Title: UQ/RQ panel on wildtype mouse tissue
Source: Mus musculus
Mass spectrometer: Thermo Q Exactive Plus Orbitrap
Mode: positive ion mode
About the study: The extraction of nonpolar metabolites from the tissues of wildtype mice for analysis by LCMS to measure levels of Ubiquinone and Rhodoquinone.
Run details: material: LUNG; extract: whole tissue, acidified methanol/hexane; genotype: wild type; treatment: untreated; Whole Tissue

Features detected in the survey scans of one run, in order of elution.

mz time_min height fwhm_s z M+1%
600.478 5.10 2.4e4 7 - -
916.696 5.11 6.8e4 12 - -
966.775 5.11 4.3e4 4 - -
971.726 5.11 4.1e4 3 1 81
987.684 5.12 4.3e4 5 - -
703.530 5.12 4.3e4 7 1 69
668.659 5.12 3.8e4 7 - -
877.574 5.12 3.1e4 9 - -
682.605 5.12 2.4e4 4 1 35
904.624 5.12 2.3e4 6 - -
672.517 5.14 2.8e4 60 - -
853.724 5.15 4.3e4 8 1 68
813.639 5.15 3.2e4 6 - -
849.595 5.15 2.3e4 7 - -
839.678 5.16 6.5e4 22 - -
992.782 5.16 4.5e4 4 - -
825.678 5.16 3.9e4 9 - -
860.747 5.16 3.8e4 8 - -
836.733 5.16 2.6e4 18 - -
709.507 5.17 6.9e4 13 - -
834.743 5.17 2.7e4 10 - -
975.735 5.17 2.4e4 6 - -
811.599 5.18 4.1e4 22 - -
762.569 5.18 2.3e4 18 - -
810.585 5.19 5.0e4 7 - -
793.547 5.19 4.8e4 9 - -
906.636 5.19 4.7e4 6 - -
671.457 5.19 4.5e4 4 - -
970.738 5.19 3.8e4 4 - -
648.474 5.19 3.8e4 18 - -
666.459 5.19 3.4e4 6 - -
862.602 5.19 3.4e4 3 - -
796.649 5.19 3.4e4 7 - -
830.630 5.19 3.3e4 5 - -
783.572 5.19 3.1e4 2 - -
815.662 5.19 2.8e4 5 - -
662.642 5.19 2.7e4 9 1 44
768.604 5.19 2.4e4 15 - -
772.520 5.19 2.3e4 6 - -
834.576 5.20 3.6e4 6 - -
624.638 5.21 5.6e4 4 - -
750.518 5.21 3.1e4 52 - -
667.402 5.21 2.5e4 10 - -
906.784 5.22 3.6e4 4 - -
968.670 5.22 2.8e4 8 - -
964.683 5.23 3.9e4 4 - -
815.644 5.23 2.8e4 6 - -
880.759 5.23 2.5e4 15 - -
695.453 5.23 2.3e4 7 - -
785.583 5.24 4.8e4 15 - -
916.722 5.24 4.5e4 7 - -
644.616 5.24 4.1e4 8 1 35
625.627 5.24 3.0e4 4 - -
749.518 5.24 2.6e4 6 - -
771.532 5.25 2.3e4 37 - -
944.737 5.26 5.3e4 5 - -
605.612 5.26 4.9e4 18 1 33
723.468 5.26 4.3e4 16 - -
954.726 5.26 4.0e4 24 - -
874.802 5.26 2.6e4 9 - -
769.592 5.26 2.6e4 7 - -
831.645 5.26 2.6e4 11 - -
772.532 5.26 2.4e4 13 - -
796.538 5.27 5.5e4 24 - -
814.660 5.27 5.3e4 12 - -
830.620 5.27 2.5e4 7 - -
792.548 5.28 6.4e4 50 - -
799.577 5.28 5.2e4 6 - -
950.673 5.28 5.1e4 14 - -
810.590 5.28 5.0e4 17 - -
743.434 5.28 4.4e4 11 - -
809.556 5.28 3.9e4 7 - -
751.492 5.28 3.7e4 28 - -
666.446 5.28 2.9e4 11 - -
797.664 5.28 2.9e4 5 - -
738.498 5.28 2.5e4 12 - -
650.432 5.28 2.4e4 15 - -
864.783 5.29 6.9e4 11 - -
614.480 5.29 2.3e4 23 - -
818.476 5.31 6.7e4 9 - -
639.353 5.31 5.2e4 5 - -
786.602 5.31 4.9e4 25 - -
856.641 5.31 4.2e4 9 - -
777.577 5.31 3.3e4 9 - -
782.570 5.31 3.1e4 12 - -
818.595 5.31 2.7e4 11 - -
790.551 5.31 2.4e4 4 - -
996.689 5.31 2.3e4 27 - -
859.702 5.32 5.8e4 19 - -
959.711 5.32 4.1e4 25 - -
995.656 5.32 2.9e4 9 - -
795.641 5.32 2.5e4 6 - -
794.628 5.33 4.8e4 5 - -
783.582 5.33 4.4e4 17 - -
676.663 5.33 3.4e4 7 1 41
627.597 5.33 3.0e4 20 - -
807.537 5.33 2.7e4 7 - -
899.706 5.34 6.4e4 7 - -
840.692 5.34 6.4e4 31 - -
839.663 5.34 5.5e4 21 - -
